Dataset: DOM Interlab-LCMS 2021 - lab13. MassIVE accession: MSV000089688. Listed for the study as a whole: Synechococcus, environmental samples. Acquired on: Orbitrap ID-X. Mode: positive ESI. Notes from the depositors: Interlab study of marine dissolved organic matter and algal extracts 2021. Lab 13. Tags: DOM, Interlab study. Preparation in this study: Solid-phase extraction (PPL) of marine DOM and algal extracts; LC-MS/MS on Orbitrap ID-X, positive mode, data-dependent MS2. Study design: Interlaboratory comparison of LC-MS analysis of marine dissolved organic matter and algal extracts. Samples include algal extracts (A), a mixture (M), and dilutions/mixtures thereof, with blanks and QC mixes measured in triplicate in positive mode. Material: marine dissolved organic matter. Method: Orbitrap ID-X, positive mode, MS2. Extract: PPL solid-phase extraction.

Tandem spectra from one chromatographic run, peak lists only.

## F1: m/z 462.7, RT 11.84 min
* 81.2 : 56
* 95.2 : 100
* 109.2 : 67
* 119.2 : 59
* 123.2 : 60
* 133.2 : 50
* 163.2 : 59
* 163.3 : 52
* 299.5 : 95
* 339.5 : 57
* 371.6 : 51
* 389.6 : 54
* 399.6 : 54
* 417.6 : 51
* 417.6 : 85
* 425.7 : 54
* 431.7 : 68
* 449.7 : 96

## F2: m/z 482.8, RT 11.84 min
* 89.1 : 81
* 95.2 : 39
* 109.2 : 34
* 125.2 : 32
* 126.1 : 32
* 133.2 : 53
* 135.3 : 38
* 157.3 : 33
* 163.2 : 59
* 173.5 : 73
* 195.3 : 34
* 283.5 : 100
* 415.7 : 34
* 433.7 : 33
* 433.7 : 37
* 441.7 : 38
* 464.7 : 87
* 465.7 : 44

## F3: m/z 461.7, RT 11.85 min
* 81.2 : 16
* 95.2 : 20
* 107.2 : 15
* 109.2 : 19
* 123.2 : 20
* 133.2 : 21
* 151.2 : 14
* 173.5 : 43
* 413.6 : 16
* 413.6 : 26
* 427.7 : 17
* 429.7 : 18
* 443.7 : 18
* 445.7 : 15
* 445.7 : 23
* 461.7 : 35
* 461.7 : 100
* 461.7 : 56

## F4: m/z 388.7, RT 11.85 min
* 95.1 : 4
* 95.2 : 4
* 123.2 : 5
* 247.4 : 21
* 261.4 : 9
* 265.4 : 7
* 279.5 : 31
* 280.5 : 5
* 289.5 : 100
* 290.5 : 20
* 307.5 : 15
* 321.5 : 57
* 322.5 : 12
* 339.6 : 10
* 353.6 : 10
* 357.6 : 5
* 388.7 : 3

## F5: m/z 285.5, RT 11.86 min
* 69.1 : 40
* 81.2 : 20
* 93.2 : 23
* 95.2 : 28
* 97.2 : 26
* 107.2 : 20
* 109.2 : 32
* 119.2 : 22
* 133.2 : 40
* 137.2 : 23
* 189.4 : 51
* 207.4 : 41
* 221.4 : 29
* 235.4 : 70
* 253.4 : 50
* 271.5 : 100

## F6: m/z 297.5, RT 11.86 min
* 69.1 : 39
* 81.2 : 34
* 95.2 : 54
* 109.2 : 98
* 111.2 : 25
* 121.2 : 32
* 123.2 : 32
* 135.3 : 22
* 137.2 : 46
* 139.2 : 28
* 139.2 : 23
* 149.3 : 36
* 219.4 : 25
* 247.4 : 22
* 265.4 : 43
* 279.5 : 100

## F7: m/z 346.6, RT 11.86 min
* 81.2 : 29
* 95.2 : 28
* 109.2 : 25
* 121.2 : 20
* 135.3 : 22
* 139.2 : 18
* 201.4 : 70
* 203.4 : 13
* 219.4 : 76
* 221.4 : 12
* 247.4 : 16
* 251.4 : 100
* 252.5 : 14
* 253.5 : 14
* 265.4 : 26
* 297.5 : 24

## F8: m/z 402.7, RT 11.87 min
* 95.2 : 6
* 173.5 : 6
* 257.4 : 6
* 275.5 : 26
* 285.5 : 6
* 293.5 : 27
* 303.5 : 57
* 304.5 : 11
* 307.5 : 13
* 317.5 : 7
* 321.5 : 100
* 322.5 : 21
* 335.6 : 31
* 336.6 : 7
* 353.6 : 20
* 367.6 : 5

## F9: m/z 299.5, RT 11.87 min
* 69.1 : 56
* 95.2 : 19
* 97.2 : 24
* 109.2 : 29
* 111.2 : 27
* 137.2 : 22
* 147.3 : 16
* 151.3 : 19
* 155.3 : 22
* 203.4 : 58
* 221.4 : 100
* 231.4 : 15
* 239.4 : 22
* 249.4 : 79
* 267.5 : 29
* 285.5 : 30

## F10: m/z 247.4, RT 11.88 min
* 69.1 : 5
* 105.2 : 10
* 114.0 : 4
* 121.2 : 10
* 131.2 : 13
* 135.2 : 10
* 145.2 : 22
* 149.2 : 10
* 159.3 : 18
* 173.3 : 10
* 173.5 : 23
* 187.3 : 14
* 201.4 : 18
* 219.4 : 33
* 229.4 : 14
* 247.4 : 10
* 247.4 : 100
* 247.5 : 11

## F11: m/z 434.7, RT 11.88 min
* 95.2 : 31
* 133.2 : 39
* 137.2 : 51
* 151.2 : 100
* 165.3 : 32
* 179.3 : 70
* 183.3 : 46
* 197.3 : 36
* 201.3 : 38
* 203.3 : 32
* 211.3 : 53
* 215.3 : 57
* 229.4 : 46
* 243.4 : 44
* 257.4 : 41
* 385.6 : 34
* 434.7 : 35
* 434.7 : 27

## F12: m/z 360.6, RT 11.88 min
* 81.2 : 20
* 95.2 : 32
* 109.2 : 27
* 133.2 : 21
* 145.2 : 24
* 191.3 : 20
* 265.5 : 30
* 273.4 : 46
* 275.5 : 24
* 279.5 : 26
* 283.5 : 24
* 287.4 : 31
* 293.5 : 47
* 311.5 : 62
* 329.5 : 100
* 343.5 : 23
* 360.7 : 14

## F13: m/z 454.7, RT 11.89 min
* 89.1 : 28
* 95.2 : 33
* 107.2 : 30
* 109.2 : 27
* 109.2 : 44
* 119.2 : 45
* 133.2 : 28
* 159.3 : 28
* 173.5 : 41
* 173.5 : 26
* 191.3 : 29
* 239.4 : 31
* 247.4 : 27
* 261.4 : 63
* 303.5 : 100
* 405.6 : 44
* 419.7 : 32
* 437.7 : 37

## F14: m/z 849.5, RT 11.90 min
* 115.2 : 24
* 117.2 : 100
* 130.3 : 9
* 130.5 : 9
* 164.0 : 12
* 166.1 : 11
* 169.4 : 9
* 173.5 : 39
* 175.3 : 78
* 176.3 : 12
* 233.4 : 51
* 238.5 : 11
* 276.8 : 10
* 291.5 : 16
* 346.1 : 12
* 387.6 : 11
* 534.4 : 11
* 849.5 : 24

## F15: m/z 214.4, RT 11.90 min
* 57.1 : 10
* 74.2 : 2
* 81.2 : 1
* 84.2 : 2
* 85.1 : 3
* 91.0 : 2
* 102.2 : 8
* 119.2 : 1
* 130.3 : 20
* 132.1 : 2
* 150.1 : 3
* 158.2 : 1
* 158.3 : 15
* 173.1 : 1
* 173.5 : 4
* 173.5 : 2
* 214.4 : 100
* 214.5 : 4

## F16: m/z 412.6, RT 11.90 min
* 81.2 : 19
* 95.2 : 22
* 105.1 : 22
* 109.2 : 14
* 111.2 : 18
* 121.2 : 15
* 123.2 : 12
* 133.2 : 13
* 143.2 : 16
* 159.3 : 17
* 163.2 : 100
* 173.5 : 12
* 215.3 : 50
* 363.6 : 17
* 371.6 : 12
* 395.6 : 13
* 412.6 : 19

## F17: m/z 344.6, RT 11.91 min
* 67.1 : 17
* 81.2 : 37
* 95.2 : 39
* 107.2 : 17
* 109.2 : 57
* 121.2 : 20
* 123.2 : 32
* 133.2 : 17
* 135.3 : 35
* 149.3 : 32
* 187.3 : 21
* 231.4 : 24
* 249.5 : 58
* 271.4 : 31
* 277.5 : 28
* 295.5 : 100

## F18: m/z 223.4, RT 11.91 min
* 57.0 : 10
* 73.0 : 7
* 81.2 : 7
* 83.1 : 7
* 93.2 : 12
* 98.1 : 11
* 107.2 : 7
* 111.2 : 10
* 114.1 : 100
* 132.1 : 14
* 138.1 : 7
* 142.1 : 53
* 155.1 : 17
* 156.1 : 7
* 160.1 : 20
* 173.5 : 7
* 183.2 : 15
* 223.4 : 20

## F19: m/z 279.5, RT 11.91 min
* 69.1 : 23
* 81.2 : 24
* 95.2 : 31
* 109.2 : 24
* 115.2 : 7
* 119.2 : 25
* 121.2 : 18
* 123.2 : 20
* 133.2 : 34
* 146.8 : 8
* 147.3 : 25
* 165.3 : 25
* 175.2 : 18
* 203.4 : 21
* 221.4 : 30
* 249.4 : 100
* 263.4 : 20
* 263.5 : 19

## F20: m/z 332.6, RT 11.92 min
* 81.2 : 3
* 85.1 : 2
* 93.2 : 3
* 95.2 : 5
* 111.2 : 12
* 121.2 : 4
* 177.3 : 4
* 187.3 : 4
* 195.4 : 22
* 205.4 : 3
* 223.4 : 11
* 233.4 : 3
* 251.4 : 19
* 269.4 : 100
* 270.4 : 13
* 283.5 : 19
* 284.5 : 3

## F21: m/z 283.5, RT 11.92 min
* 57.1 : 11
* 67.1 : 11
* 81.2 : 19
* 83.1 : 16
* 85.1 : 5
* 93.2 : 14
* 95.2 : 27
* 107.2 : 13
* 111.2 : 57
* 121.2 : 15
* 177.3 : 15
* 195.3 : 49
* 195.4 : 68
* 223.4 : 28
* 251.4 : 100
* 269.4 : 54
* 283.5 : 17

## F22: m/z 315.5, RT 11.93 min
* 67.1 : 6
* 81.2 : 10
* 85.1 : 4
* 93.2 : 7
* 95.2 : 13
* 107.2 : 6
* 109.2 : 7
* 111.2 : 26
* 121.2 : 8
* 135.3 : 6
* 177.3 : 8
* 187.3 : 6
* 195.4 : 36
* 223.4 : 15
* 251.4 : 24
* 269.4 : 100
* 270.4 : 9

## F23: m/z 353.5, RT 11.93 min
* 69.1 : 22
* 81.2 : 25
* 95.2 : 36
* 107.2 : 32
* 109.2 : 47
* 121.2 : 25
* 121.2 : 22
* 123.2 : 24
* 173.5 : 24
* 261.4 : 46
* 289.5 : 73
* 303.5 : 24
* 321.5 : 100
* 353.5 : 31
* 353.5 : 42
* 353.6 : 25

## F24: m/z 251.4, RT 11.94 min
* 55.1 : 13
* 59.1 : 20
* 67.1 : 100
* 79.1 : 19
* 81.2 : 80
* 83.1 : 23
* 93.2 : 38
* 95.2 : 96
* 107.2 : 29
* 109.2 : 43
* 111.2 : 60
* 121.2 : 29
* 135.3 : 26
* 145.2 : 17
* 195.4 : 17
* 201.4 : 25
* 251.4 : 38

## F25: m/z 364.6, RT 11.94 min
* 81.2 : 3
* 89.1 : 4
* 93.2 : 2
* 97.2 : 7
* 107.2 : 4
* 109.2 : 3
* 125.2 : 8
* 133.2 : 2
* 135.2 : 3
* 173.5 : 4
* 203.3 : 5
* 229.4 : 100
* 230.4 : 12
* 259.4 : 8
* 315.5 : 3
* 333.5 : 3

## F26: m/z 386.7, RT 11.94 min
* 81.2 : 26
* 95.2 : 32
* 109.2 : 24
* 121.2 : 23
* 133.2 : 24
* 151.3 : 19
* 173.5 : 26
* 199.3 : 24
* 277.5 : 21
* 291.5 : 34
* 301.5 : 30
* 305.5 : 45
* 319.5 : 100
* 325.7 : 16
* 337.5 : 20
* 337.6 : 44
* 369.6 : 23
* 386.8 : 12

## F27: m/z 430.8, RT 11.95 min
* 81.2 : 2
* 95.2 : 3
* 107.2 : 2
* 109.2 : 3
* 173.5 : 3
* 311.6 : 100
* 312.6 : 17
* 345.6 : 2
* 363.6 : 2
* 399.6 : 2
* 413.6 : 3
* 430.7 : 2
* 430.8 : 48
* 430.8 : 4

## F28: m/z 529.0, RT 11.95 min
* 88.2 : 8
* 89.1 : 8
* 95.2 : 3
* 109.2 : 3
* 133.2 : 6
* 133.2 : 3
* 137.2 : 3
* 173.5 : 9
* 270.5 : 55
* 271.6 : 11
* 285.5 : 39
* 286.5 : 8
* 371.6 : 3
* 511.8 : 2
* 511.9 : 3
* 528.8 : 6
* 529.0 : 3
* 529.0 : 100

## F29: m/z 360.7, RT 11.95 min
* 81.2 : 10
* 91.1 : 36
* 95.2 : 12
* 109.2 : 13
* 121.2 : 11
* 135.3 : 9
* 251.4 : 11
* 261.4 : 8
* 265.5 : 18
* 268.6 : 21
* 279.5 : 9
* 283.5 : 7
* 293.5 : 17
* 301.5 : 8
* 311.5 : 19
* 329.5 : 12
* 360.7 : 100

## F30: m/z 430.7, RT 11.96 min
* 81.2 : 4
* 95.2 : 5
* 109.2 : 4
* 119.2 : 3
* 121.2 : 3
* 147.2 : 3
* 173.5 : 3
* 311.6 : 100
* 312.6 : 15
* 317.6 : 6
* 335.6 : 3
* 345.6 : 4
* 363.6 : 5
* 381.6 : 4
* 399.6 : 3
* 413.6 : 4
* 430.8 : 41
* 430.8 : 6
